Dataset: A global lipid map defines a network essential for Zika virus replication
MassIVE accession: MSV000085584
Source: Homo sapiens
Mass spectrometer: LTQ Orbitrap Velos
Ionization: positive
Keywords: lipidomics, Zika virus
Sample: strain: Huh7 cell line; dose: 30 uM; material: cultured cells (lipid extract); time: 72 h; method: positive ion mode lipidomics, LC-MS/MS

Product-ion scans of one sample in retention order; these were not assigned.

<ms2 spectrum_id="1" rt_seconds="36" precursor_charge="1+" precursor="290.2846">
<Mz>124.168 133.100 202.123 227.197 229.035 230.164 231.173 233.253 244.191 246.225 247.200 248.941 249.999 254.192 262.314 272.212 273.116 273.804</Mz>
<height>8 14 86 5 17 32 16 28 6 19 15 11 16 5 18 46 100 11</height>
</ms2>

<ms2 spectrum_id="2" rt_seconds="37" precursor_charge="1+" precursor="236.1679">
<Mz>104.098 159.035 171.170 178.136 218.177</Mz>
<height>100 13 10 2 14</height>
</ms2>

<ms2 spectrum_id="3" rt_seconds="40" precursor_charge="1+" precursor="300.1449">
<Mz>92.992 106.143 137.182 156.108 190.102 200.233 212.166 213.242 240.196 240.898 242.157 256.166 259.115 264.278 268.264 273.321 282.340 283.277</Mz>
<height>4 6 3 12 4 4 9 7 13 6 19 6 9 7 6 13 100 53</height>
</ms2>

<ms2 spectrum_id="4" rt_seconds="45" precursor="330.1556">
<Mz>106.077 186.041 188.142 214.923 220.214 229.281 253.038 270.317 270.999 272.201 288.211 288.952 291.960 294.035 294.849 307.192 312.336 313.323</Mz>
<height>9 36 9 8 9 8 20 10 13 42 20 39 7 23 8 8 100 36</height>
</ms2>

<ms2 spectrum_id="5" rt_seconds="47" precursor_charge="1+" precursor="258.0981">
<Mz>88.094 106.090 143.152 171.176 173.886 184.125 188.205 198.205 200.068 202.190 214.873 216.983 223.277 230.233 235.016 240.287 241.283</Mz>
<height>2 4 4 17 2 12 4 2 3 11 5 5 6 3 4 100 26</height>
</ms2>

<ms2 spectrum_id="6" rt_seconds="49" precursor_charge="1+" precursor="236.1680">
<Mz>56.035 104.037 159.121 171.182 195.157 218.191</Mz>
<height>2 100 14 12 3 17</height>
</ms2>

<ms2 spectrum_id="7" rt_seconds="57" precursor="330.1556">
<Mz>106.136 128.963 145.116 186.153 197.182 199.223 259.132 260.259 268.239 270.036 270.943 273.050 288.773 294.024 295.368 298.247 300.826 313.188</Mz>
<height>16 16 33 81 16 28 22 25 24 82 50 22 27 23 20 18 14 100</height>
</ms2>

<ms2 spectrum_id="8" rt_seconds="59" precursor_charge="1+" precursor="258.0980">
<Mz>117.048 174.205 183.198 184.170 186.050 188.133 198.020 199.070 217.129 220.119 222.113 226.129 229.065 230.227 240.266 241.176</Mz>
<height>3 4 2 10 4 3 9 4 6 5 3 15 4 4 100 23</height>
</ms2>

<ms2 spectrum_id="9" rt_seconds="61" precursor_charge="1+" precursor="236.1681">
<Mz>56.013 104.043 159.140 171.117 218.186</Mz>
<height>2 100 13 8 14</height>
</ms2>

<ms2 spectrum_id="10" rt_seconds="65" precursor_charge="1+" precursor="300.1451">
<Mz>106.044 128.096 158.180 189.122 202.134 210.095 238.102 240.131 241.171 242.079 243.240 256.292 264.294 273.334 276.935 282.314 283.178 290.787</Mz>
<height>12 2 2 2 12 5 4 2 6 3 3 6 3 4 10 100 40 13</height>
</ms2>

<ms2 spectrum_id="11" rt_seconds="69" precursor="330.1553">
<Mz>186.179 241.171 253.040 254.091 256.254 258.045 259.855 269.079 270.177 270.993 271.997 273.026 285.260 288.090 289.123 294.106 312.259 313.211</Mz>
<height>32 8 12 12 10 30 14 10 14 9 9 23 13 11 9 22 100 18</height>
</ms2>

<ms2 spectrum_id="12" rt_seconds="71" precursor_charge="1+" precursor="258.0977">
<Mz>88.124 106.031 148.085 170.089 171.091 184.064 186.045 198.037 200.010 212.041 214.212 217.047 222.144 226.229 230.167 235.100 240.184 241.264</Mz>
<height>12 18 4 11 12 14 10 10 14 18 14 31 12 15 72 9 100 36</height>
</ms2>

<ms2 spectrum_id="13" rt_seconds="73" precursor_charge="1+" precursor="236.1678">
<Mz>104.090 159.095 171.114 176.163 218.204 219.015</Mz>
<height>100 14 14 2 16 2</height>
</ms2>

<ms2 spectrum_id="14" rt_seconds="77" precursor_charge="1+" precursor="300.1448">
<Mz>143.122 157.025 169.170 182.211 241.975 254.306 255.276 256.265 268.286 276.982 282.238 283.284 284.003</Mz>
<height>7 3 9 3 6 3 9 5 16 4 100 41 4</height>
</ms2>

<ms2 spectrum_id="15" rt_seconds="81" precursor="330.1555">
<Mz>88.081 145.110 175.175 186.048 200.192 210.259 219.265 228.248 248.091 256.260 266.288 270.123 272.193 273.005 284.237 288.218 295.141 301.335</Mz>
<height>44 38 27 52 21 19 31 19 21 100 56 45 50 28 49 30 22 22</height>
</ms2>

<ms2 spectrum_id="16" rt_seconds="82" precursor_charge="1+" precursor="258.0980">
<Mz>57.967 81.052 109.084 127.071 142.053 170.059 174.150 184.152 212.222 213.261 214.192 216.236 222.229 235.022 238.187 240.286 241.175 241.951</Mz>
<height>4 4 5 3 25 13 18 5 3 3 19 23 9 3 8 100 55 5</height>
</ms2>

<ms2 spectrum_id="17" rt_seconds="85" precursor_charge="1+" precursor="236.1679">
<Mz>104.034 159.149 171.162 176.972 218.117</Mz>
<height>100 11 17 2 21</height>
</ms2>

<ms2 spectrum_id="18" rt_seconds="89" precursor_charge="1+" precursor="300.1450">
<Mz>159.059 167.993 180.982 194.144 212.123 213.181 237.098 238.128 240.179 241.072 241.965 254.283 255.225 259.142 272.857 281.739 282.345 283.264</Mz>
<height>8 8 14 13 11 10 8 15 25 16 7 9 11 12 7 21 100 71</height>
</ms2>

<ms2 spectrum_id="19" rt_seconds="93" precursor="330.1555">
<Mz>186.035 192.118 200.917 231.109 245.049 252.149 258.179 272.146 272.984 284.207 288.945 294.296 295.157 302.368 307.030 311.290 312.360 313.197</Mz>
<height>26 9 7 16 14 8 10 27 7 10 16 19 10 11 7 16 100 62</height>
</ms2>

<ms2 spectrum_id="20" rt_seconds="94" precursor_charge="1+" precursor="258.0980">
<Mz>129.126 138.109 156.083 160.137 171.121 184.101 186.119 198.119 200.257 214.163 216.131 216.885 226.258 227.032 232.137 240.242 241.124 241.861</Mz>
<height>2 19 3 3 10 28 3 5 9 20 9 16 43 8 9 100 35 9</height>
</ms2>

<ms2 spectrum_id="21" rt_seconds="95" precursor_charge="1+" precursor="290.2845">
<Mz>128.088 135.062 149.139 162.118 175.016 180.892 201.216 202.165 218.222 230.053 233.222 234.215 242.181 247.067 249.068 254.039 262.312 273.303</Mz>
<height>10 11 16 25 11 42 12 100 18 46 13 16 23 44 27 35 29 85</height>
</ms2>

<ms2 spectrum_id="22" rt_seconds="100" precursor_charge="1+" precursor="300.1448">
<Mz>106.043 172.150 212.095 213.216 214.990 232.116 236.272 241.230 255.284 256.241 264.323 268.198 273.286 275.085 278.163 282.222 283.243 293.059</Mz>
<height>4 8 6 8 3 7 6 4 10 9 9 10 21 3 5 100 39 3</height>
</ms2>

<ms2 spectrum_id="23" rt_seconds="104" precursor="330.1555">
<Mz>80.976 124.982 172.085 186.123 217.204 250.921 253.088 258.136 258.870 268.321 270.332 272.271 273.196 274.054 298.294 311.371 312.251 313.164</Mz>
<height>6 11 6 36 6 6 13 16 9 6 13 14 7 7 7 17 100 18</height>
</ms2>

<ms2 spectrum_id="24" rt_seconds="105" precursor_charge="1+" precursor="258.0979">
<Mz>88.020 142.154 168.160 170.036 171.110 184.094 185.991 198.090 199.034 212.123 214.149 217.015 220.151 222.244 226.209 231.263 240.202 241.290</Mz>
<height>4 16 3 9 7 9 3 21 8 7 4 5 4 5 13 12 100 20</height>
</ms2>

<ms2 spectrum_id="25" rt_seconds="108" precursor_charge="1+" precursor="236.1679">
<Mz>104.054 143.929 159.151 171.123 177.816 218.184</Mz>
<height>100 2 10 14 3 26</height>
</ms2>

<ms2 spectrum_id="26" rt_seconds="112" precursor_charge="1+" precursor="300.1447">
<Mz>127.122 144.926 168.988 194.145 213.253 216.921 239.282 243.753 247.266 258.029 258.900 264.315 265.231 267.161 273.310 276.950 282.331 283.283</Mz>
<height>5 8 5 8 8 9 4 12 4 12 33 8 23 7 14 4 100 24</height>
</ms2>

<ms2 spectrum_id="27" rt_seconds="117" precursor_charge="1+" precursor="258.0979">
<Mz>129.079 142.130 143.154 156.169 169.965 180.990 181.954 184.160 198.164 199.177 214.116 217.130 218.148 230.254 235.826 240.218 241.231</Mz>
<height>2 9 11 3 4 3 3 3 8 5 8 3 4 3 7 100 31</height>
</ms2>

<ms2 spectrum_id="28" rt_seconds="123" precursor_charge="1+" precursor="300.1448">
<Mz>81.041 158.131 172.067 179.209 193.245 212.193 213.084 225.184 240.062 241.106 242.257 245.100 246.216 258.240 258.952 272.141 282.173 283.151</Mz>
<height>5 4 5 6 5 4 14 10 7 5 5 4 8 6 10 5 100 47</height>
</ms2>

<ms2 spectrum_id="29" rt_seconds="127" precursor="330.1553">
<Mz>80.960 142.922 145.104 175.001 185.980 186.936 210.160 213.089 237.124 245.175 252.098 258.206 269.994 272.102 273.163 295.167 312.300 313.254</Mz>
<height>10 9 29 12 76 14 13 12 11 17 14 23 21 9 10 25 100 34</height>
</ms2>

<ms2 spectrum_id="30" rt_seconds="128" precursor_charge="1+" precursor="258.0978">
<Mz>88.040 98.098 106.038 123.151 142.067 158.100 187.112 196.895 214.215 216.855 222.277 230.275 240.160</Mz>
<height>3 2 4 2 12 4 3 3 14 2 3 11 100</height>
</ms2>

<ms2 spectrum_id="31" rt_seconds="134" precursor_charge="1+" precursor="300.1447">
<Mz>106.104 112.089 180.925 183.130 198.210 237.267 241.050 256.125 256.850 258.133 258.981 273.225 282.319 283.342</Mz>
<height>3 4 4 2 4 2 6 4 2 7 6 4 100 33</height>
</ms2>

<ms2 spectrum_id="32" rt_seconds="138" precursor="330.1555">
<Mz>175.066 186.006 210.136 225.183 229.289 232.072 251.062 254.000 258.176 264.129 270.247 272.265 274.994 286.082 290.101 294.038 312.291 313.255</Mz>
<height>24 30 59 7 12 13 8 7 8 8 45 6 10 18 7 11 100 63</height>
</ms2>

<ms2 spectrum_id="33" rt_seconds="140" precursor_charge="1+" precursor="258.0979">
<Mz>104.051 142.002 156.029 170.094 184.040 186.118 197.824 199.206 213.139 222.157 226.229 240.095 241.097</Mz>
<height>61 12 4 9 5 7 5 4 7 3 5 100 15</height>
</ms2>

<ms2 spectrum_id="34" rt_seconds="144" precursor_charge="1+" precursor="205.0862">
<Mz>109.126 125.999 127.000 133.166 149.055 159.110 160.108 161.168 169.054 177.148 187.147 188.126 199.932</Mz>
<height>4 3 3 2 100 7 3 6 3 3 29 12 6</height>
</ms2>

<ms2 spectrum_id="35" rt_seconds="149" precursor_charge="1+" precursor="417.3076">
<Mz>229.179 230.188 231.013 244.283 246.223 297.104 341.321 357.272 359.291 372.356 381.112 385.132 399.342 400.265</Mz>
<height>4 100 3 2 54 6 9 2 25 2 6 2 18 25</height>
</ms2>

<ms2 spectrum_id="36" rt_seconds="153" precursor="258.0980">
<Mz>104.057 143.153 160.012 167.041 171.150 185.101 186.153 194.230 202.147 222.152 223.209 226.267 230.270 240.258 241.178 241.822</Mz>
<height>39 4 4 4 11 20 2 5 5 3 11 7 3 100 29 3</height>
</ms2>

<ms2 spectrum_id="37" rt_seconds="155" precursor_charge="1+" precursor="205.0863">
<Mz>92.099 122.983 145.018 164.921 189.999</Mz>
<height>5 5 24 100 5</height>
</ms2>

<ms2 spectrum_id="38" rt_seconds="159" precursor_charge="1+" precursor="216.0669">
<Mz>62.010 85.058 90.111 99.934 111.084 128.070 133.975 140.087 147.986 156.149 157.080 160.064 174.959 175.961 184.134 187.871 198.250 199.129</Mz>
<height>4 49 3 9 10 100 17 11 6 31 47 12 46 10 12 5 43 56</height>
</ms2>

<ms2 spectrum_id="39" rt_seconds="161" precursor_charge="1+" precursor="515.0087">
<Mz>104.992 186.996 268.999</Mz>
<height>30 100 49</height>
</ms2>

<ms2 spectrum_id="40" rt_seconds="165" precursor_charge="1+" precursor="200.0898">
<Mz>58.077 73.107 89.118 102.120 112.051 113.085 116.123 139.145 141.028 142.057 143.126 157.179 159.066 165.106 168.137 183.164</Mz>
<height>11 12 100 35 69 6 17 27 36 39 73 60 75 50 7 28</height>
</ms2>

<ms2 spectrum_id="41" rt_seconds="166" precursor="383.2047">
<Mz>219.176 267.188 301.140 302.015 323.264 325.189 327.187 351.288 355.245 365.260 366.315</Mz>
<height>5 4 100 5 3 3 6 3 2 10 4</height>
</ms2>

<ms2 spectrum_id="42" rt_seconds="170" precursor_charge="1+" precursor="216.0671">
<Mz>72.041 84.963 127.037 128.054 154.082 155.091 155.990 157.036 169.154 186.135 188.243 198.207 199.042</Mz>
<height>4 36 5 100 20 3 8 30 3 4 2 15 2</height>
</ms2>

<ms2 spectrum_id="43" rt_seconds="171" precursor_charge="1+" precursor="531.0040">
<Mz>104.992 144.985 186.996 226.988 241.004 268.999 285.072</Mz>
<height>9 21 27 100 8 24 2</height>
</ms2>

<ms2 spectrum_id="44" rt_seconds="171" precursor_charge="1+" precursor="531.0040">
<Mz>367.162 448.993 472.380 473.031 473.863 486.400 487.079</Mz>
<height>2 6 12 100 3 6 46</height>
</ms2>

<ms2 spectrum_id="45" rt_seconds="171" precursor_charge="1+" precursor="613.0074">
<Mz>104.992 128.953 133.087 144.986 186.996 221.122 224.983 226.988 241.004 269.000 434.231 514.978 566.285</Mz>
<height>10 7 6 17 29 5 5 100 8 32 4 5 4</height>
</ms2>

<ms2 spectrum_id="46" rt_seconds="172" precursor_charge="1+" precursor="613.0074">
<Mz>358.164 391.004 401.105 411.742 448.998 472.784 479.855 481.924 487.583 502.404 531.082 553.399 554.951 563.436 567.223 569.009 580.302 595.436</Mz>
<height>4 7 4 4 9 13 11 6 7 10 17 9 100 6 7 47 8 6</height>
</ms2>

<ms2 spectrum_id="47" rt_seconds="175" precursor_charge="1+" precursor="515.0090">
<Mz>104.992 128.954 186.996 268.894 268.999 340.883 350.897 357.147 374.859 459.281</Mz>
<height>29 18 100 13 46 3 9 2 9 3</height>
</ms2>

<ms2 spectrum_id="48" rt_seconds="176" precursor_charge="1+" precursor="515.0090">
<Mz>269.096 351.154 357.363 399.969 433.037 434.373 454.927 456.951 459.377 471.226 479.485 480.375 496.225 497.386 498.367 506.179</Mz>
<height>3 4 6 4 100 4 5 17 10 2 3 3 5 21 7 2</height>
</ms2>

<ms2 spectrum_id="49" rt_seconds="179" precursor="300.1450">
<Mz>159.208 170.187 200.912 213.944 227.264 230.758 242.268 255.271 256.241 273.276 282.285 284.154</Mz>
<height>4 3 2 4 5 8 8 7 4 21 100 4</height>
</ms2>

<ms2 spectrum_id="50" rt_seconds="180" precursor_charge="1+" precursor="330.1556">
<Mz>128.954 145.105 186.059 258.098 330.157</Mz>
<height>1 8 14 1 100</height>
</ms2>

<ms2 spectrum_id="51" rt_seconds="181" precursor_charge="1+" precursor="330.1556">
<Mz>145.044 172.103 186.117 187.108 210.126 228.276 245.104 254.111 263.175 268.298 270.203 272.093 295.285 298.268 302.273 311.325 312.354 313.259</Mz>
<height>14 12 24 12 10 9 20 9 18 38 23 16 19 23 20 21 100 22</height>
</ms2>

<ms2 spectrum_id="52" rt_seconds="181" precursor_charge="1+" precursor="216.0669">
<Mz>98.054 128.015 156.175 157.025 157.083 179.794 189.834 198.149 198.188 200.967 216.067</Mz>
<height>2 2 20 2 2 2 2 3 2 1 100</height>
</ms2>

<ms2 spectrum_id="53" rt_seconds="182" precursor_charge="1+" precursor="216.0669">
<Mz>155.158 157.951 175.056 184.222 187.209 198.103 199.047</Mz>
<height>6 29 56 8 7 100 61</height>
</ms2>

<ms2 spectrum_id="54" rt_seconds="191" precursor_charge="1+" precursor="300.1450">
<Mz>114.135 172.122 184.171 194.003 199.176 200.096 208.212 213.099 223.179 241.185 242.129 259.085 264.217 265.182 273.244 282.281 283.134 283.798</Mz>
<height>3 11 3 4 4 10 9 4 6 4 11 3 5 3 19 100 30 7</height>
</ms2>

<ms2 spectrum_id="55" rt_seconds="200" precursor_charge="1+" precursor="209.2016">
<Mz>55.087 85.090 99.108 135.093 139.144 148.956 153.155 166.990 173.136 181.229 182.160 191.128 192.001</Mz>
<height>2 2 3 2 20 100 6 62 8 6 10 91 3</height>
</ms2>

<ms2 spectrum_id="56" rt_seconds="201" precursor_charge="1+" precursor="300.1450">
<Mz>88.082 106.075 142.139 182.214 194.100 203.068 213.195 218.253 240.792 255.275 256.057 257.010 264.120 265.286 268.170 272.189 282.210 283.291</Mz>
<height>4 6 9 5 5 6 5 4 13 6 6 4 10 4 6 6 100 46</height>
</ms2>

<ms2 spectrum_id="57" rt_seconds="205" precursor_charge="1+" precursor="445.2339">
<Mz>111.044 113.060 128.953 138.183 149.045 155.070 173.081 204.940 217.108 234.281 257.073 275.083 300.146 326.062 341.017 359.031 360.917</Mz>
<height>21 55 26 13 20 23 38 28 25 13 100 18 34 14 52 34 31</height>
</ms2>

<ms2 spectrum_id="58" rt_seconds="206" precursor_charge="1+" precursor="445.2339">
<Mz>173.142 255.209 275.174 315.219 345.125 360.051 363.038 385.021 387.067 400.919 403.354 409.272 426.713 427.429 428.335 429.140 430.082 436.887</Mz>
<height>5 11 5 5 8 5 8 18 22 5 5 6 5 23 7 100 6 37</height>
</ms2>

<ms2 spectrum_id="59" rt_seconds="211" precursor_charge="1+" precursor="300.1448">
<Mz>170.082 186.042 186.934 194.054 194.995 197.073 214.260 226.207 228.225 233.135 242.044 255.978 256.940 259.015 272.264 273.234 282.244 283.233</Mz>
<height>4 4 3 34 3 6 7 5 4 3 5 4 8 14 3 4 100 25</height>
</ms2>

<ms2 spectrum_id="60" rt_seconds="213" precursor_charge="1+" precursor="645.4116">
<Mz>426.709 445.740 448.350 468.537 489.988 516.056 517.512 525.875 544.248 563.270 573.416 584.555 587.208 588.153 619.148 627.461 628.461 637.174</Mz>
<height>43 41 42 39 60 67 37 45 61 39 62 89 64 39 61 40 100 75</height>
</ms2>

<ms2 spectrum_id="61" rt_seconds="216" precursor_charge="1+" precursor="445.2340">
<Mz>111.051 155.047 173.053 211.093 217.046 255.105 317.200 345.127 363.035 363.712 383.148 385.194 387.149 401.320 409.251 427.340 429.080 436.905</Mz>
<height>4 24 30 11 37 22 22 40 18 5 4 11 14 27 6 26 100 15</height>
</ms2>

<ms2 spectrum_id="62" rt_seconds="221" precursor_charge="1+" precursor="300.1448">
<Mz>102.047 107.946 133.063 139.148 147.138 174.131 203.953 213.265 214.986 239.176 240.165 241.162 242.178 259.020 264.139 265.033 282.269 283.239</Mz>
<height>7 3 4 4 9 4 7 4 13 16 7 12 18 6 7 8 100 66</height>
</ms2>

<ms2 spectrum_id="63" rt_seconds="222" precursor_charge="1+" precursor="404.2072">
<Mz>237.885 243.187 263.049 281.173 317.166 323.034 340.842 344.019 345.156 346.976 360.950 363.079 368.057 369.276 373.304 385.390 386.342 387.255</Mz>
<height>7 9 23 9 6 6 5 19 7 13 5 5 7 16 12 6 45 100</height>
</ms2>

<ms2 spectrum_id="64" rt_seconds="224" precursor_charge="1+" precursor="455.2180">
<Mz>215.250 221.221 281.349 324.978 339.294 343.069 359.084 369.269 370.973 387.242 395.438 397.025 409.463 413.297 414.220 437.428 438.470</Mz>
<height>2 4 3 3 4 5 2 2 3 100 6 15 2 5 3 24 3</height>
</ms2>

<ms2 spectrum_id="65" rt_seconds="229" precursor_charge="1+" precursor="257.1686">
<Mz>92.963 117.145 125.056 131.035 142.083 143.085 156.016 165.112 170.131 175.151 183.077 197.115 215.015 225.114 230.038 238.202 239.169 240.156</Mz>
<height>15 13 9 18 25 33 9 9 86 100 9 30 24 18 9 31 80 19</height>
</ms2>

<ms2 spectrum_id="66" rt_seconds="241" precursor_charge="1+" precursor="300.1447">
<Mz>140.136 149.124 195.170 226.190 228.153 236.019 239.990 242.125 245.087 258.149 258.924 264.233 269.031 272.032 277.087 282.214 283.273 284.056</Mz>
<height>5 3 4 10 3 3 5 3 3 5 4 3 4 6 6 100 27 3</height>
</ms2>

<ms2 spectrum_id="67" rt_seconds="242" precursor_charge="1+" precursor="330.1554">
<Mz>98.984 145.105 186.059 258.098 330.157</Mz>
<height>1 8 14 1 100</height>
</ms2>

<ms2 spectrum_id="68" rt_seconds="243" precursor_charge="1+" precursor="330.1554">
<Mz>97.100 99.020 177.089 185.995 216.068 251.885 253.107 254.082 256.277 268.252 272.143 283.919 285.212 288.131 294.018 295.134 312.184 313.139</Mz>
<height>8 12 10 60 14 22 42 22 19 10 18 16 10 19 20 33 100 47</height>
</ms2>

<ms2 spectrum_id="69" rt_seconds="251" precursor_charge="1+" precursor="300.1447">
<Mz>124.061 201.084 201.914 212.199 213.219 230.899 241.219 242.121 243.111 252.999 256.196 258.245 259.071 264.279 268.306 272.298 282.269 283.312</Mz>
<height>3 2 3 4 9 3 3 7 3 3 4 6 10 8 14 7 100 14</height>
</ms2>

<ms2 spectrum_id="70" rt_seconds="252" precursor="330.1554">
<Mz>110.102 156.195 181.169 186.043 198.132 217.997 220.260 254.163 255.245 264.193 268.303 271.105 272.178 286.339 286.990 288.353 294.193 312.383</Mz>
<height>13 14 21 73 13 10 9 15 8 20 25 10 18 14 12 15 15 100</height>
</ms2>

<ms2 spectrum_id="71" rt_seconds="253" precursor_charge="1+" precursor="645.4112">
<Mz>325.239 393.378 399.660 410.694 416.109 459.331 522.872 529.099 531.771 585.206 587.246 602.076 609.470 610.273 619.063 627.456 628.637 635.059</Mz>
<height>27 25 29 50 41 26 46 25 52 40 99 25 19 21 34 100 59 29</height>
</ms2>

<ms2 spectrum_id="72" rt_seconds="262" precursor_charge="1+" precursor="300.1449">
<Mz>94.996 103.111 106.130 192.821 198.142 199.100 208.911 213.054 218.224 240.127 254.258 255.284 258.825 265.178 268.129 281.277 282.298 283.293</Mz>
<height>4 5 5 6 5 6 5 8 6 6 8 19 6 5 5 5 100 24</height>
</ms2>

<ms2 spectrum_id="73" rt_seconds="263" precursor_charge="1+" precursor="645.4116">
<Mz>432.281 438.949 463.365 477.334 526.691 529.238 565.215 585.107 586.676 587.286 588.205 600.878 601.740 610.523 619.383 627.525 628.516 634.825</Mz>
<height>12 17 22 13 12 14 12 32 23 40 19 30 15 17 77 59 100 14</height>
</ms2>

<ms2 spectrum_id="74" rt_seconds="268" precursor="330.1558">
<Mz>145.126 183.098 186.087 187.128 204.168 221.155 244.967 253.195 254.047 270.142 270.877 273.074 286.138 289.197 295.027 311.719 312.330 313.208</Mz>
<height>22 15 48 8 9 11 10 14 25 23 9 8 9 10 18 48 100 49</height>
</ms2>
